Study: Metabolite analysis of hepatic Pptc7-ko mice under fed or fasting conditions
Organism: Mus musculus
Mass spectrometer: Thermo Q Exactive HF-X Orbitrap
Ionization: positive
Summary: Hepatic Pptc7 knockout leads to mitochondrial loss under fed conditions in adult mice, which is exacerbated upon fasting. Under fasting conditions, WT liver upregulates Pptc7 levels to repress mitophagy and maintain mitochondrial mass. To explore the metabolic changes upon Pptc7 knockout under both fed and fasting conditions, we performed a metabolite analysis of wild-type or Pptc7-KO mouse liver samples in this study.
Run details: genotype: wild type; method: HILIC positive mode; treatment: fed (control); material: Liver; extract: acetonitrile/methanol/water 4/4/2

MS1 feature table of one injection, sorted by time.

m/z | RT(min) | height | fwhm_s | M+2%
289.1501 | 10.99 | 3.5e5 | 4 | -
177.0875 | 10.99 | 3.5e5 | 8 | -
106.0865 | 11.00 | 3.0e6 | 20 | -
111.0919 | 11.00 | 6.2e5 | 58 | -
137.0587 | 11.00 | 5.1e5 | 7 | -
264.1006 | 11.00 | 3.5e5 | 4 | -
100.0872 | 11.01 | 3.6e6 | 10 | -
157.0741 | 11.01 | 1.5e6 | 4 | -
231.0682 | 11.01 | 1.3e6 | 5 | -
95.0608 | 11.01 | 8.8e5 | 7 | -
120.0476 | 11.01 | 5.2e5 | 11 | -
219.1335 | 11.01 | 5.1e5 | 7 | -
107.0494 | 11.01 | 4.9e5 | 4 | -
120.0809 | 11.01 | 4.3e5 | 20 | -
93.0451 | 11.01 | 4.0e5 | 4 | -
112.0871 | 11.01 | 3.4e5 | 6 | -
82.0530 | 11.01 | 3.3e5 | 4 | -
262.1281 | 11.02 | 2.9e6 | 6 | -
360.2009 | 11.02 | 7.4e5 | 6 | -
133.0317 | 11.02 | 6.2e5 | 4 | -
150.0582 | 11.02 | 6.1e5 | 5 | -
328.1109 | 11.02 | 4.3e5 | 4 | -
196.0966 | 11.02 | 3.9e5 | 7 | -
164.0915 | 11.03 | 1.2e6 | 5 | -
108.0558 | 11.03 | 1.0e6 | 4 | -
152.0704 | 11.03 | 3.6e5 | 19 | -
198.0483 | 11.03 | 3.0e5 | 4 | -
111.0555 | 11.04 | 3.8e6 | 11 | -
178.1070 | 11.04 | 1.0e6 | 13 | -
177.0634 | 11.04 | 9.3e5 | 2 | -
266.1229 | 11.04 | 4.5e5 | 5 | -
158.0557 | 11.04 | 4.4e5 | 3 | -
631.1485 | 11.05 | 4.0e6 | 3 | 5
131.0814 | 11.05 | 2.5e6 | 14 | -
144.9820 | 11.05 | 1.7e6 | 8 | -
708.5105 | 11.05 | 1.3e6 | 7 | 12
504.0243 | 11.05 | 1.1e6 | 4 | -
288.2527 | 11.05 | 1.1e6 | 5 | -
346.0403 | 11.05 | 8.6e5 | 3 | -
186.0870 | 11.05 | 8.3e5 | 4 | -
653.1305 | 11.05 | 8.2e5 | 4 | -
345.1052 | 11.05 | 8.1e5 | 3 | -
460.2685 | 11.05 | 7.2e5 | 15 | -
98.0601 | 11.05 | 6.8e5 | 2 | -
227.1022 | 11.05 | 5.7e5 | 5 | -
229.1179 | 11.05 | 4.4e5 | 15 | -
291.1181 | 11.05 | 4.4e5 | 5 | -
750.5208 | 11.05 | 3.8e5 | 9 | -
263.1596 | 11.05 | 3.5e5 | 4 | -
389.1772 | 11.05 | 3.4e5 | 5 | -
112.0507 | 11.06 | 3.6e6 | 3 | 5
332.1446 | 11.06 | 2.5e6 | 3 | -
129.1022 | 11.06 | 5.8e5 | 30 | -
155.0812 | 11.06 | 3.3e5 | 5 | -
273.0841 | 11.07 | 9.2e5 | 3 | -
146.9801 | 11.07 | 7.8e5 | 8 | -
183.9647 | 11.07 | 4.5e5 | 5 | -
260.0009 | 11.07 | 3.5e5 | 4 | -
334.1242 | 11.07 | 3.4e5 | 3 | -
116.0707 | 11.08 | 3.4e6 | 6 | -
98.0604 | 11.08 | 2.0e6 | 4 | -
347.1553 | 11.08 | 1.8e6 | 4 | -
538.0827 | 11.08 | 6.5e5 | 4 | -
412.1624 | 11.08 | 6.3e5 | 3 | -
185.0918 | 11.08 | 5.7e5 | 5 | -
319.1131 | 11.08 | 3.7e5 | 3 | -
142.9384 | 11.08 | 3.7e5 | 5 | -
190.0820 | 11.08 | 3.5e5 | 4 | -
113.0711 | 11.09 | 1.2e6 | 5 | -
382.1519 | 11.09 | 8.4e5 | 4 | -
70.0657 | 11.09 | 7.6e5 | 6 | -
219.0973 | 11.09 | 6.0e5 | 5 | -
361.1958 | 11.09 | 3.3e5 | 3 | -
752.4998 | 11.10 | 9.5e5 | 3 | 12
216.0628 | 11.10 | 5.5e5 | 4 | -
72.0450 | 11.10 | 5.4e5 | 4 | -
361.1821 | 11.10 | 4.5e5 | 3 | -
236.1489 | 11.10 | 3.4e5 | 4 | -
124.0869 | 11.11 | 1.6e6 | 3 | -
151.1439 | 11.11 | 1.3e6 | 5 | -
721.5057 | 11.11 | 1.0e6 | 13 | 15
738.5207 | 11.11 | 9.3e5 | 9 | 16
198.0845 | 11.11 | 8.1e5 | 3 | -
227.0634 | 11.11 | 7.8e5 | 5 | -
367.0652 | 11.11 | 5.7e5 | 15 | -
376.1958 | 11.11 | 4.2e5 | 4 | -
346.1851 | 11.11 | 3.6e5 | 4 | -
473.2641 | 11.11 | 3.5e5 | 15 | -
157.0799 | 11.12 | 3.8e6 | 4 | -
157.0741 | 11.12 | 6.1e5 | 4 | -
104.9925 | 11.12 | 5.7e5 | 19 | -
244.2631 | 11.12 | 3.3e5 | 28 | -
191.0659 | 11.13 | 5.9e5 | 7 | -
276.1187 | 11.13 | 4.9e5 | 5 | -
146.0186 | 11.13 | 3.6e5 | 18 | -
115.1231 | 11.13 | 3.4e5 | 28 | -
203.1023 | 11.14 | 3.3e6 | 4 | -
142.0497 | 11.14 | 8.5e5 | 6 | -
235.0920 | 11.14 | 8.1e5 | 5 | -
250.1103 | 11.14 | 6.9e5 | 4 | -
116.1071 | 11.14 | 6.6e5 | 19 | -
559.0939 | 11.14 | 3.6e5 | 5 | -
173.0918 | 11.15 | 2.3e6 | 6 | -
444.0309 | 11.15 | 1.6e6 | 4 | -
188.0550 | 11.15 | 1.2e6 | 6 | -
590.0886 | 11.15 | 7.1e5 | 4 | -
284.1252 | 11.16 | 5.1e5 | 4 | -
649.0780 | 11.17 | 3.9e6 | 3 | -
97.0287 | 11.17 | 3.4e6 | 6 | -
347.0244 | 11.17 | 1.7e6 | 4 | -
198.0887 | 11.17 | 1.6e6 | 4 | -
671.0601 | 11.17 | 1.4e6 | 4 | -
134.0810 | 11.17 | 1.3e6 | 5 | -
72.0813 | 11.17 | 7.5e5 | 31 | -
242.1146 | 11.17 | 6.1e5 | 4 | -
342.0691 | 11.17 | 5.3e5 | 4 | -
369.0064 | 11.17 | 4.8e5 | 4 | -
244.0940 | 11.18 | 4.0e6 | 4 | -
304.1385 | 11.18 | 3.8e6 | 4 | -
128.0705 | 11.18 | 3.3e6 | 4 | -
82.0656 | 11.18 | 3.2e6 | 5 | -
233.1492 | 11.18 | 2.0e6 | 4 | -
119.0834 | 11.18 | 1.7e6 | 4 | -
80.0500 | 11.18 | 1.1e6 | 5 | -
729.0442 | 11.18 | 9.1e5 | 2 | -
69.0341 | 11.18 | 8.4e5 | 4 | -
271.1647 | 11.18 | 7.5e5 | 4 | -
118.4014 | 11.18 | 7.1e5 | 3 | -
117.7729 | 11.18 | 6.8e5 | 2 | -
306.1289 | 11.18 | 6.2e5 | 5 | -
141.1020 | 11.18 | 4.0e5 | 4 | -
532.2898 | 11.18 | 3.8e5 | 4 | -
780.5313 | 11.19 | 3.9e6 | 4 | 15
527.1577 | 11.19 | 5.9e5 | 14 | -
220.0812 | 11.19 | 4.4e5 | 14 | -
927.0573 | 11.19 | 4.1e5 | 3 | -
905.0759 | 11.19 | 3.9e5 | 2 | -
603.0228 | 11.20 | 3.2e6 | 4 | -
332.1697 | 11.20 | 3.0e6 | 4 | -
522.2021 | 11.20 | 1.2e6 | 5 | -
581.0409 | 11.20 | 1.1e6 | 4 | -
625.0045 | 11.20 | 4.0e5 | 2 | -
176.1280 | 11.20 | 3.1e5 | 4 | -
422.0352 | 11.21 | 2.2e6 | 4 | -
320.1697 | 11.21 | 5.1e5 | 4 | -
268.0940 | 11.21 | 3.4e5 | 5 | -
76.0398 | 11.22 | 5.1e5 | 14 | -
752.0701 | 11.22 | 3.4e5 | 2 | -
240.0894 | 11.23 | 7.7e5 | 9 | -
102.0916 | 11.25 | 3.9e6 | 8 | -
855.0649 | 11.25 | 2.3e6 | 3 | -
85.0289 | 11.25 | 8.8e5 | 10 | -
877.0452 | 11.25 | 5.8e5 | 3 | -
378.1152 | 11.25 | 4.5e5 | 9 | -
491.0320 | 11.25 | 3.1e5 | 3 | -
184.0942 | 11.26 | 3.3e6 | 5 | -
472.0000 | 11.26 | 6.0e5 | 3 | -
292.1132 | 11.26 | 5.0e5 | 5 | -
305.3026 | 11.26 | 4.2e5 | 9 | -
465.9916 | 11.26 | 4.0e5 | 5 | -
776.0823 | 11.27 | 1.3e6 | 3 | -
103.0393 | 11.28 | 4.0e6 | 8 | -
180.0865 | 11.28 | 4.1e5 | 4 | -
161.6075 | 11.29 | 2.6e6 | 3 | -
162.6187 | 11.29 | 2.5e6 | 6 | -
371.0355 | 11.29 | 1.4e6 | 4 | -
262.1028 | 11.29 | 9.3e5 | 6 | -
654.0594 | 11.29 | 8.2e5 | 4 | -
697.1000 | 11.29 | 6.4e5 | 3 | -
622.0308 | 11.29 | 5.5e5 | 4 | -
600.0490 | 11.29 | 4.4e5 | 4 | -
161.9771 | 11.30 | 3.2e6 | 8 | -
521.0674 | 11.30 | 1.3e6 | 3 | -
276.1435 | 11.30 | 6.7e5 | 9 | -
367.0157 | 11.30 | 6.0e5 | 3 | -
543.0491 | 11.30 | 6.0e5 | 3 | -
216.9845 | 11.30 | 5.6e5 | 4 | -
388.9975 | 11.30 | 5.5e5 | 2 | -
162.2497 | 11.30 | 5.2e5 | 4 | -
244.1287 | 11.30 | 4.6e5 | 7 | -
161.0645 | 11.30 | 3.2e5 | 5 | -
195.0026 | 11.31 | 3.2e6 | 4 | -
162.2457 | 11.31 | 3.2e6 | 10 | -
345.0339 | 11.31 | 3.2e6 | 3 | -
192.0497 | 11.31 | 1.5e6 | 5 | -
190.0472 | 11.31 | 7.6e5 | 4 | -
214.0469 | 11.31 | 6.6e5 | 4 | -
250.9977 | 11.31 | 4.9e5 | 4 | -
302.0628 | 11.32 | 6.6e5 | 4 | -
564.1090 | 11.32 | 4.4e5 | 4 | -
768.0772 | 11.32 | 3.7e5 | 2 | -
746.0969 | 11.33 | 3.4e6 | 4 | -
90.0554 | 11.33 | 2.2e6 | 30 | -
106.0864 | 11.33 | 1.2e6 | 3 | -
270.1094 | 11.33 | 1.1e6 | 5 | -
643.0915 | 11.33 | 6.7e5 | 5 | -
284.0524 | 11.33 | 6.5e5 | 5 | -
309.0941 | 11.33 | 4.2e5 | 5 | -
161.9806 | 11.34 | 8.4e5 | 5 | -
148.0796 | 11.34 | 3.2e5 | 4 | -
332.1696 | 11.35 | 3.8e6 | 5 | -
203.1387 | 11.35 | 1.7e6 | 4 | -
132.0766 | 11.35 | 1.2e6 | 4 | -
212.0947 | 11.35 | 8.3e5 | 5 | -
160.0966 | 11.35 | 7.5e5 | 5 | -
344.1331 | 11.35 | 6.3e5 | 4 | -
392.1473 | 11.35 | 5.2e5 | 4 | -
69.0341 | 11.35 | 5.0e5 | 4 | -
766.5152 | 11.35 | 4.8e5 | 3 | -
176.1028 | 11.35 | 3.1e5 | 4 | -
606.0835 | 11.36 | 2.3e6 | 4 | -
431.1183 | 11.36 | 2.2e6 | 4 | -
444.0307 | 11.36 | 2.0e6 | 4 | -
128.0705 | 11.36 | 1.5e6 | 4 | -
405.0087 | 11.36 | 1.1e6 | 4 | -
282.1000 | 11.36 | 8.1e5 | 3 | -
309.1286 | 11.36 | 7.7e5 | 5 | -
175.1074 | 11.36 | 6.8e5 | 4 | -
186.0870 | 11.36 | 6.5e5 | 3 | -
422.0353 | 11.36 | 6.5e5 | 5 | -
303.1542 | 11.36 | 5.6e5 | 3 | -
453.1000 | 11.36 | 5.6e5 | 4 | -
229.1179 | 11.36 | 5.1e5 | 4 | -
178.1072 | 11.36 | 4.0e5 | 5 | -
821.1389 | 11.36 | 3.9e5 | 3 | -
127.0865 | 11.36 | 3.2e5 | 4 | -
628.0648 | 11.36 | 3.1e5 | 4 | -
318.1537 | 11.36 | 3.1e5 | 4 | -
320.1697 | 11.37 | 2.4e6 | 4 | -
152.0703 | 11.37 | 2.2e6 | 5 | -
252.1072 | 11.37 | 1.2e6 | 4 | -
721.5057 | 11.37 | 1.2e6 | 17 | 15
172.0712 | 11.37 | 9.7e5 | 4 | -
274.1866 | 11.37 | 8.0e5 | 4 | -
254.0184 | 11.37 | 7.2e5 | 4 | -
234.0966 | 11.37 | 6.0e5 | 4 | -
184.0899 | 11.37 | 4.5e5 | 5 | -
473.2636 | 11.37 | 3.5e5 | 16 | -
260.0264 | 11.37 | 3.5e5 | 5 | -
236.0946 | 11.38 | 6.1e5 | 5 | -
148.0965 | 11.39 | 8.9e5 | 6 | -
74.0970 | 11.40 | 2.7e6 | 50 | -
306.0748 | 11.40 | 1.6e6 | 5 | -
655.1686 | 11.40 | 9.0e5 | 4 | -
120.1020 | 11.40 | 4.5e5 | 20 | -
288.1435 | 11.41 | 2.9e6 | 6 | -
276.1550 | 11.41 | 8.6e5 | 6 | -
101.0712 | 11.41 | 8.0e5 | 7 | -
397.1019 | 11.41 | 3.9e5 | 3 | -
220.0477 | 11.41 | 3.1e5 | 5 | -
207.0873 | 11.42 | 6.4e5 | 7 | -
340.0800 | 11.42 | 5.1e5 | 3 | -
272.0171 | 11.42 | 4.9e5 | 18 | -
231.0860 | 11.42 | 3.8e5 | 6 | -
210.0757 | 11.42 | 3.4e5 | 4 | -
376.1958 | 11.43 | 1.3e6 | 6 | -
85.0288 | 11.43 | 8.7e5 | 4 | -
368.1361 | 11.43 | 6.7e5 | 4 | -
130.1590 | 11.43 | 5.6e5 | 22 | -
111.0441 | 11.43 | 3.7e5 | 4 | -
289.8445 | 11.43 | 3.3e5 | 5 | -
664.1701 | 11.43 | 3.1e5 | 4 | -
205.0526 | 11.44 | 1.8e6 | 5 | -
290.4801 | 11.44 | 1.1e6 | 4 | -
145.0493 | 11.44 | 8.6e5 | 5 | -
289.8344 | 11.44 | 6.1e5 | 4 | -
113.1075 | 11.44 | 4.1e5 | 19 | -
225.2070 | 11.45 | 9.1e5 | 16 | -
100.0760 | 11.45 | 8.1e5 | 3 | -
230.1129 | 11.45 | 5.1e5 | 4 | -
266.1231 | 11.45 | 4.4e5 | 5 | -
146.0921 | 11.45 | 3.6e5 | 20 | -
139.0177 | 11.45 | 3.4e5 | 12 | -
165.0506 | 11.46 | 2.7e6 | 9 | 17
222.0546 | 11.46 | 2.2e6 | 12 | -
529.9868 | 11.46 | 2.2e6 | 6 | -
111.0555 | 11.46 | 1.7e6 | 17 | -
570.9980 | 11.46 | 9.6e5 | 6 | 13
708.5106 | 11.46 | 8.0e5 | 19 | -
304.1381 | 11.46 | 7.1e5 | 5 | -
206.0771 | 11.46 | 7.0e5 | 9 | 15
140.0016 | 11.46 | 5.9e5 | 12 | -
306.1368 | 11.46 | 4.3e5 | 4 | -
551.9674 | 11.46 | 3.6e5 | 6 | -
586.9755 | 11.46 | 3.5e5 | 4 | -
318.2995 | 11.46 | 3.4e5 | 18 | -
157.0606 | 11.47 | 9.3e5 | 12 | -
120.0476 | 11.47 | 8.1e5 | 11 | -
346.0402 | 11.47 | 7.0e5 | 5 | -
249.0712 | 11.47 | 5.9e5 | 5 | -
120.0808 | 11.47 | 4.8e5 | 15 | -
227.1134 | 11.47 | 4.7e5 | 5 | -
219.0972 | 11.47 | 4.1e5 | 4 | -
134.0810 | 11.47 | 3.9e5 | 3 | -
176.1278 | 11.47 | 3.3e5 | 4 | -
324.0585 | 11.48 | 3.5e6 | 5 | -
112.0507 | 11.48 | 1.6e6 | 4 | -
114.0915 | 11.48 | 1.2e6 | 5 | -
157.0740 | 11.48 | 6.9e5 | 14 | -
469.0494 | 11.48 | 3.1e5 | 5 | -
170.0810 | 11.49 | 6.5e5 | 5 | -
69.0453 | 11.49 | 5.4e5 | 20 | -
188.0914 | 11.49 | 4.3e5 | 5 | -
137.0587 | 11.49 | 3.2e5 | 9 | -
125.0709 | 11.49 | 3.1e5 | 18 | -
106.0865 | 11.50 | 2.7e6 | 16 | -
366.1574 | 11.50 | 8.0e5 | 5 | -
116.1071 | 11.50 | 5.6e5 | 19 | -
108.0558 | 11.50 | 5.5e5 | 18 | -
132.0654 | 11.52 | 2.4e6 | 5 | -
109.0286 | 11.52 | 1.5e6 | 4 | -
314.1229 | 11.52 | 1.0e6 | 4 | -
114.0551 | 11.52 | 9.4e5 | 4 | -
283.0184 | 11.52 | 6.9e5 | 4 | -
220.0634 | 11.52 | 4.1e5 | 4 | -
160.1330 | 11.52 | 4.1e5 | 15 | -
144.9819 | 11.53 | 2.0e6 | 12 | 48
101.0712 | 11.53 | 9.5e5 | 12 | -
74.0606 | 11.53 | 9.0e5 | 43 | -
243.0260 | 11.53 | 6.2e5 | 4 | -
96.0448 | 11.53 | 3.6e5 | 19 | -
105.0426 | 11.54 | 3.2e6 | 17 | -
139.1228 | 11.54 | 4.2e5 | 33 | -
115.1231 | 11.54 | 3.3e5 | 19 | -
90.0917 | 11.55 | 6.1e5 | 20 | -
172.0714 | 11.56 | 2.7e6 | 6 | -
313.0287 | 11.56 | 2.1e6 | 4 | -
273.0365 | 11.56 | 2.0e6 | 4 | -
335.0110 | 11.56 | 4.8e5 | 4 | -
139.0388 | 11.56 | 4.1e5 | 4 | -
252.1437 | 11.57 | 1.3e6 | 5 | -
140.9945 | 11.57 | 8.4e5 | 4 | -
120.0476 | 11.57 | 6.4e5 | 4 | -
217.0704 | 11.57 | 5.6e5 | 4 | -
255.0263 | 11.57 | 4.5e5 | 4 | -
204.0864 | 11.57 | 4.0e5 | 4 | -
354.1204 | 11.57 | 3.3e5 | 5 | -
292.1384 | 11.58 | 1.5e6 | 4 | -
220.1176 | 11.58 | 1.2e6 | 4 | -
85.0288 | 11.58 | 7.0e5 | 7 | -
288.2891 | 11.58 | 5.2e5 | 21 | -
130.0862 | 11.58 | 4.3e5 | 7 | -
709.5134 | 11.58 | 3.7e5 | 15 | -
212.0427 | 11.59 | 3.5e6 | 4 | -
114.0663 | 11.59 | 2.9e6 | 16 | -
112.0507 | 11.59 | 2.9e6 | 4 | -
320.1698 | 11.59 | 2.4e6 | 5 | -
247.0934 | 11.59 | 2.0e6 | 5 | -
424.1012 | 11.59 | 2.0e6 | 4 | -
346.0403 | 11.59 | 1.4e6 | 4 | -
100.0760 | 11.59 | 1.2e6 | 5 | -
101.0600 | 11.59 | 8.8e5 | 4 | -
687.1162 | 11.59 | 7.7e5 | 3 | -
229.1180 | 11.59 | 6.9e5 | 5 | -
460.2685 | 11.59 | 6.2e5 | 15 | -
276.4399 | 11.59 | 6.1e5 | 5 | -
230.2475 | 11.59 | 6.0e5 | 18 | -
484.9751 | 11.59 | 5.5e5 | 5 | -
275.8432 | 11.59 | 5.4e5 | 4 | -
336.1395 | 11.59 | 4.3e5 | 5 | -
213.1230 | 11.59 | 3.9e5 | 4 | -
132.0766 | 11.60 | 1.5e6 | 15 | -
120.0656 | 11.60 | 1.4e6 | 4 | -
84.0449 | 11.60 | 8.1e5 | 5 | -
727.1220 | 11.61 | 1.5e6 | 3 | -
288.2528 | 11.61 | 7.3e5 | 5 | -
340.1595 | 11.61 | 5.6e5 | 16 | -
157.0970 | 11.61 | 4.2e5 | 3 | -
374.1566 | 11.61 | 3.6e5 | 3 | -
332.1461 | 11.61 | 3.6e5 | 3 | -
214.1069 | 11.62 | 8.8e5 | 4 | -
442.0418 | 11.62 | 6.7e5 | 3 | -
218.9840 | 11.62 | 5.1e5 | 11 | -
915.1932 | 11.62 | 4.5e5 | 2 | -
506.0049 | 11.62 | 3.8e5 | 2 | -
336.1646 | 11.63 | 2.1e6 | 6 | -
190.1434 | 11.63 | 1.2e6 | 11 | -
621.1670 | 11.63 | 7.2e5 | 4 | -
98.9841 | 11.63 | 4.6e5 | 5 | -
299.1205 | 11.63 | 4.3e5 | 3 | -
338.0295 | 11.64 | 4.8e5 | 4 | -
234.0525 | 11.65 | 4.8e5 | 4 | -
258.3783 | 11.66 | 2.2e6 | 6 | -
257.8379 | 11.66 | 1.9e6 | 6 | -
86.0968 | 11.66 | 1.1e6 | 6 | -
400.0506 | 11.66 | 9.7e5 | 5 | -
140.0105 | 11.66 | 9.6e5 | 7 | -
84.0642 | 11.66 | 5.4e5 | 37 | -
296.0655 | 11.67 | 3.5e6 | 4 | -
124.9994 | 11.67 | 2.6e6 | 5 | -
221.0179 | 11.67 | 1.7e6 | 5 | -
166.0261 | 11.67 | 9.7e5 | 5 | -
318.0753 | 11.67 | 9.4e5 | 5 | -
362.0827 | 11.67 | 8.3e5 | 4 | -
635.1700 | 11.67 | 7.8e5 | 3 | -
593.1894 | 11.67 | 7.3e5 | 3 | -
257.8451 | 11.67 | 7.2e5 | 7 | -
657.1521 | 11.67 | 6.0e5 | 3 | -
289.1133 | 11.67 | 5.5e5 | 8 | -
266.1053 | 11.67 | 5.4e5 | 5 | -
